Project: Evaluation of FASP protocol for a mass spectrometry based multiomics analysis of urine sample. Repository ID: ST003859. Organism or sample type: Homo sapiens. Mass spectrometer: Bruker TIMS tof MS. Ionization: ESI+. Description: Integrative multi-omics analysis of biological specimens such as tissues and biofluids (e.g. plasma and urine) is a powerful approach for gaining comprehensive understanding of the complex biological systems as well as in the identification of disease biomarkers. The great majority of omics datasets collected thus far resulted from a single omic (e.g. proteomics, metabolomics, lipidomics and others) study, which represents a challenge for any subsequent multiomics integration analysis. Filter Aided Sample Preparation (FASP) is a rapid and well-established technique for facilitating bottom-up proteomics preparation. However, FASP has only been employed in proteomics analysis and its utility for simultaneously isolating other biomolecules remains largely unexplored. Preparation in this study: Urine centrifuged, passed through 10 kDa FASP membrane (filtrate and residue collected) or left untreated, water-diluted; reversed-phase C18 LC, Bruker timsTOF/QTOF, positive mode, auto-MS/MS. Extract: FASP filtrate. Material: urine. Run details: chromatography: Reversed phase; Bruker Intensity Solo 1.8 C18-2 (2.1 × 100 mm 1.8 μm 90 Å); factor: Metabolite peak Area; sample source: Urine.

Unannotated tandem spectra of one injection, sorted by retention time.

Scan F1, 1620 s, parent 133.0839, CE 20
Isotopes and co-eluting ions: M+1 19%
<mz>53.4875 55.1276 58.0788 60.0111 60.5456 62.3716 73.4859 73.5762 74.4659 100.7413</mz>
<intensity>100 100 100 100 100 100 100 100 100 100</intensity>

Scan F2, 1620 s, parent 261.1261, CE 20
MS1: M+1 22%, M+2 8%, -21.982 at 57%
<mz>67.0824 96.9362 161.0901 191.0141 201.8703 236.1028 252.2707 256.0040 261.1270</mz>
<intensity>13 71 63 100 44 46 13 13 74</intensity>

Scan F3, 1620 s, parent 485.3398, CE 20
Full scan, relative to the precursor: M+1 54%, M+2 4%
<mz>45.0333 47.9674 121.0641 133.0856 135.0770 247.1998 325.9065 329.8473 359.2040 366.2626</mz>
<intensity>80 15 59 51 86 100 36 54 71 56</intensity>

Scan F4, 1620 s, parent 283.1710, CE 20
<mz>41.0388 41.5895 42.4709 45.0329 51.9787 55.0542 57.1222 58.0750 106.3838 121.0587</mz>
<intensity>52 9 9 100 9 40 9 49 9 9</intensity>

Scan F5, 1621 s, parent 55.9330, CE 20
<mz>41.6554 52.8252</mz>
<intensity>100 100</intensity>

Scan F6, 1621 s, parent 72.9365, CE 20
<mz>53.2395 55.9342 69.6869</mz>
<intensity>27 100 27</intensity>

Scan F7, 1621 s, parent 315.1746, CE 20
<mz>45.0324 113.8777 134.9378 177.0255 254.0763 257.0182 264.9965 299.1625 305.3575</mz>
<intensity>54 13 13 51 13 100 13 44 13</intensity>

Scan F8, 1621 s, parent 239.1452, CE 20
<mz>45.0340 47.2528 52.9830 58.9517 73.0270 87.4063 105.6975 107.0704 121.3598 137.4765</mz>
<intensity>100 5 5 5 25 5 5 30 5 5</intensity>

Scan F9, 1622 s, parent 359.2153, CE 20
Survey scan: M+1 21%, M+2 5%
<mz>45.0322 54.9946 113.9850 164.2108 185.9989 252.9173 281.3316 345.7872 359.2128</mz>
<intensity>85 13 13 13 13 100 13 13 42</intensity>

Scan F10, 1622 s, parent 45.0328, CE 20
<mz>45.4297</mz>
<intensity>100</intensity>

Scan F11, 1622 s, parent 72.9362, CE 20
<mz>48.5790 55.9345 56.6221</mz>
<intensity>15 100 25</intensity>

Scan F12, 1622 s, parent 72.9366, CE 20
<mz>40.9363 42.3165 45.4286 46.5981 55.9327 59.6197</mz>
<intensity>7 14 7 7 100 7</intensity>

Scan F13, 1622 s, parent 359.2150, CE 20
<mz>50.0569 118.9410 160.9081 209.0058 232.8485 237.9561 252.9552 319.3146 353.0025 359.2107</mz>
<intensity>20 20 84 66 20 100 20 20 20 59</intensity>

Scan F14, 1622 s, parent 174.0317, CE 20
<mz>49.9235 60.9008 63.0024 74.9441 95.1176 99.0948</mz>
<intensity>17 17 100 17 17 17</intensity>

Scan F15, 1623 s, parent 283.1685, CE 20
<mz>45.0325 54.2003 55.0179 57.0699 64.7271 71.0830 89.9057 107.0691 115.9619 156.8908</mz>
<intensity>96 12 100 72 12 96 12 63 45 59</intensity>

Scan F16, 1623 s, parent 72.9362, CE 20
<mz>51.4904 56.1311 59.0410 65.8752</mz>
<intensity>90 100 90 90</intensity>

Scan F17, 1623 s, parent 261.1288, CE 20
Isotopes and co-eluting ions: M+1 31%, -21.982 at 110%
<mz>51.9379 90.0846 154.8596 158.9724 176.9791 193.1704 236.9580</mz>
<intensity>27 27 27 30 100 27 27</intensity>

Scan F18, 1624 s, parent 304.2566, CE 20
<mz>63.9681 79.0816 92.1113 105.1424 106.9212 117.0901 132.9657 150.9958 227.8846 245.9103</mz>
<intensity>18 18 18 18 70 18 100 40 68 76</intensity>

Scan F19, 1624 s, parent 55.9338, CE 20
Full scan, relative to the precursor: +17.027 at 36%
<mz>48.7862 53.0562 55.9343</mz>
<intensity>17 17 100</intensity>

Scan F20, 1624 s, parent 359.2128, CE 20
<mz>57.0272 60.9229 69.0705 148.9172 166.0043 168.2005 193.2184 203.9911 280.9073 359.2104</mz>
<intensity>17 17 94 88 88 17 17 17 100 33</intensity>

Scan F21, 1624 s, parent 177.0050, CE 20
<mz>40.5690 41.0381 45.1261 60.6349 67.7806 69.4510 78.9936 84.5890 84.7250 102.4141</mz>
<intensity>12 63 12 12 13 12 100 12 12 12</intensity>

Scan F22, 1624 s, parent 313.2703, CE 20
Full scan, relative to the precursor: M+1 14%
<mz>57.0331 66.9820 69.9259 165.9478 214.0799 235.2578 270.1978</mz>
<intensity>100 22 22 80 22 22 22</intensity>

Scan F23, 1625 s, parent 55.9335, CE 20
<mz>49.4770 55.9336</mz>
<intensity>12 100</intensity>

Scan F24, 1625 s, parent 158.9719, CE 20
<mz>54.9201 56.9430 62.0543 98.0306 108.1352</mz>
<intensity>10 100 10 10 10</intensity>

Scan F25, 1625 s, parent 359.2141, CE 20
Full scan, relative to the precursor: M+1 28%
<mz>90.0011 153.0342 177.0004 254.9087 280.8625 280.9893 308.0632 348.0120 349.9498 359.2116</mz>
<intensity>8 8 8 27 8 29 8 8 8 100</intensity>

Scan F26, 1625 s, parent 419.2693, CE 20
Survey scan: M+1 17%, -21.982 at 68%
<mz>161.0221 162.0430 163.8747 168.0579 176.9605 184.9714 199.8283 205.0116 223.8474 419.2733</mz>
<intensity>37 31 6 6 30 6 6 6 6 100</intensity>

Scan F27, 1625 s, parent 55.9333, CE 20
<mz>55.9333</mz>
<intensity>100</intensity>

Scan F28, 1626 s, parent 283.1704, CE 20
<mz>40.7976 41.2910 44.0588 45.0332 46.0363 48.4268 55.0535 57.0699 97.0963 143.9585</mz>
<intensity>4 4 4 100 18 4 8 24 25 16</intensity>

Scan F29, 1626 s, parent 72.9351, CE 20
<mz>55.9333 60.6655 63.5288</mz>
<intensity>100 20 20</intensity>

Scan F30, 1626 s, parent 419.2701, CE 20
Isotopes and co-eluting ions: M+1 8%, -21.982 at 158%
<mz>88.9575 97.8968 126.9583 218.7597 235.9840 283.2596 360.3251 360.8687 382.3147 419.2706</mz>
<intensity>4 4 19 4 5 29 13 9 13 100</intensity>

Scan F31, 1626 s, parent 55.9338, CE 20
<mz>42.9557 47.4031 50.1659 55.9335</mz>
<intensity>11 11 11 100</intensity>

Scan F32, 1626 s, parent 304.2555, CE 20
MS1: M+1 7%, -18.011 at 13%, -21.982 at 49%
<mz>44.0275 83.0209 160.9024 168.1027 186.0718 189.1459 189.9122 192.9285 203.9261 230.8932</mz>
<intensity>20 93 96 20 20 20 71 93 20 100</intensity>

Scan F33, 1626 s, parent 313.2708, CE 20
<mz>45.0313 62.0852 94.1239 216.8114 251.8365</mz>
<intensity>100 26 26 26 26</intensity>

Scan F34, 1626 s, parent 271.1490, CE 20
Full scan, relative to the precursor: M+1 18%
<mz>45.0321 55.9334 68.0485 123.9466 147.0779 150.9321 165.9005 186.9328 196.9155 254.2438</mz>
<intensity>100 53 54 81 39 47 71 36 69 44</intensity>

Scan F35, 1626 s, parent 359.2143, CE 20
<mz>98.0337 140.0239 190.8314 193.8088 218.0722 259.1167 267.8878 275.1133 302.1422 359.2156</mz>
<intensity>13 13 13 13 13 14 13 59 39 100</intensity>

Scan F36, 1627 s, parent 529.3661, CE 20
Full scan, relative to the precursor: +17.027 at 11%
<mz>45.0324 75.9927 76.8749 77.9813 165.0879 175.8272 177.1091 241.0791 247.2044 374.6756</mz>
<intensity>92 18 18 18 73 18 75 18 100 20</intensity>

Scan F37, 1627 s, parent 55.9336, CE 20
<mz>41.3314 55.9325</mz>
<intensity>20 100</intensity>

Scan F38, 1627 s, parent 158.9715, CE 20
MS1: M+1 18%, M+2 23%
<mz>48.7862 50.6301 56.9411 57.4672 61.9750 63.0088 70.8410 90.6703 113.6095 116.3633</mz>
<intensity>53 53 100 53 53 53 53 53 53 53</intensity>

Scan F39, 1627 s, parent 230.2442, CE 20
<mz>44.0482 155.9828 158.1352 194.0583 197.2394</mz>
<intensity>100 58 16 16 16</intensity>

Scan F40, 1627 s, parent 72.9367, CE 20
<mz>55.9334 56.5156 57.9340</mz>
<intensity>100 15 34</intensity>

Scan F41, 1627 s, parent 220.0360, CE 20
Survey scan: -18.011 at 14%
<mz>40.9865 55.9336 59.0473 68.0032 102.0200 118.9390 151.1077 162.9648 163.9688 178.9716</mz>
<intensity>35 100 56 27 8 46 10 29 33 37</intensity>

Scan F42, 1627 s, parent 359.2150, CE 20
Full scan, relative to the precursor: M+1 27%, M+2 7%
<mz>54.9447 132.8994 136.0061 157.8349 163.1511 210.1427 240.9491 250.8055 319.0820 359.2159</mz>
<intensity>38 56 9 9 9 9 55 36 35 100</intensity>

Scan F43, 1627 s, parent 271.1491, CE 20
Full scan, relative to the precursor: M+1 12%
<mz>45.0340 57.0783 126.1010 168.9455 182.9871 193.0786 194.9875 254.2462 254.2630</mz>
<intensity>98 72 19 55 85 19 64 100 38</intensity>

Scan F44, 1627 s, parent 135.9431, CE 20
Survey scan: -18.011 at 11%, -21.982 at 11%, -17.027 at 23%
<mz>52.4648 55.9796 56.6480 63.1561 65.4409 67.2704 70.2206 73.3122 75.2819 104.5533</mz>
<intensity>26 100 26 26 26 26 26 26 26 29</intensity>

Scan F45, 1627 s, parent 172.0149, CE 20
<mz>42.9640 43.0177 53.0379 109.9933</mz>
<intensity>15 100 82 15</intensity>

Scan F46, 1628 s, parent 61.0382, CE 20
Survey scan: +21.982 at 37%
<mz>45.9782 55.6552 57.4672</mz>
<intensity>100 21 21</intensity>

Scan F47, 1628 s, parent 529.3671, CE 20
<mz>47.9729 117.0289 142.8802 149.8929 177.1095 223.1848 257.0512 295.1233 305.7503 363.2040</mz>
<intensity>24 24 24 24 100 24 24 24 24 24</intensity>

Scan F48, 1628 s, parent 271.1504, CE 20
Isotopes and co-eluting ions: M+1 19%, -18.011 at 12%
<mz>44.0201 52.0717 61.8984 100.9939 101.8661 134.8992 174.9907 203.7757 242.2445 256.9504</mz>
<intensity>48 20 20 20 20 80 95 20 100 20</intensity>

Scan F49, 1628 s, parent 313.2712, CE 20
<mz>50.9437 57.0328 162.1529 180.8223 266.9009 279.8520 313.2711</mz>
<intensity>33 100 33 33 33 33 93</intensity>

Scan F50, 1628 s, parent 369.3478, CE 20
<mz>71.0861 85.0965 99.0606 122.0673 141.0171 183.0978 227.1228 251.9673 284.9381 369.3478</mz>
<intensity>98 25 100 89 49 47 60 25 60 46</intensity>

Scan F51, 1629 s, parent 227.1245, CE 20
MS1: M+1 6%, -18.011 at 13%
<mz>46.0651 46.9874 50.0143 104.9781 112.9537 142.0379 215.9628</mz>
<intensity>77 14 37 14 14 100 14</intensity>

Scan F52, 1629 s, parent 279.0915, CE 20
<mz>41.0389 55.9335 56.9413 74.9523 101.9706 118.9430 158.9739 174.9504 176.9838 178.9957</mz>
<intensity>51 72 100 29 36 31 41 38 31 34</intensity>

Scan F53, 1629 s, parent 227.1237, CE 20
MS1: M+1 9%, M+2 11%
<mz>46.3496 49.7659 64.8485 83.2185 84.0406 106.5038 120.6302 127.2225 137.4765 145.7387</mz>
<intensity>100 100 100 100 100 100 100 100 100 100</intensity>

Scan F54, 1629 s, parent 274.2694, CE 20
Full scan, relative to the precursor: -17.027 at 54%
<mz>41.9552 55.9337 57.0699 74.1083 79.9984 119.9683 156.9748 197.7784 220.0262 274.2707</mz>
<intensity>15 44 90 15 15 15 71 15 15 100</intensity>

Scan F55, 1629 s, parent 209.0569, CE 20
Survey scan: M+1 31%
<mz>41.9532 45.0332 56.9441 60.9917 81.0319 95.0835 149.0565 150.9324 190.9226</mz>
<intensity>16 64 80 98 100 89 95 41 16</intensity>

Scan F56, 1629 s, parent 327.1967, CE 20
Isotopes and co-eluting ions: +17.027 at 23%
<mz>56.9726 71.9273 106.1391 131.9217 145.9587 210.2634 226.9667 226.9859 243.1334 244.9208</mz>
<intensity>26 26 26 100 91 57 63 31 26 26</intensity>

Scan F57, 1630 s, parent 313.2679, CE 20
<mz>40.9272 41.0391 45.0368 77.0128 176.9544 202.8972 207.8886 216.8114 257.2423 313.2684</mz>
<intensity>13 84 100 13 13 53 13 13 53 84</intensity>

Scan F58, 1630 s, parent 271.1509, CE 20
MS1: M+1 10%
<mz>53.9388 89.0375 148.9879 150.9342 160.9103 166.0022 196.1835 213.7545 228.8747 229.0744</mz>
<intensity>49 21 100 53 100 21 21 28 21 95</intensity>

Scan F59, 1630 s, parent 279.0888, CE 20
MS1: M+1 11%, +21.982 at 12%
<mz>56.9421 70.9561 72.9373 109.0971 114.9822 117.9340 118.9400 158.9729 178.9962 201.0431</mz>
<intensity>100 29 26 53 29 31 52 24 28 26</intensity>

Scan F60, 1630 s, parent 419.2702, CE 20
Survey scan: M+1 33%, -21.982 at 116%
<mz>72.0524 89.9683 149.0206 151.9979 254.8190 284.9438 334.1669 340.8398 359.2155 419.2727</mz>
<intensity>74 13 57 51 51 51 32 56 51 100</intensity>
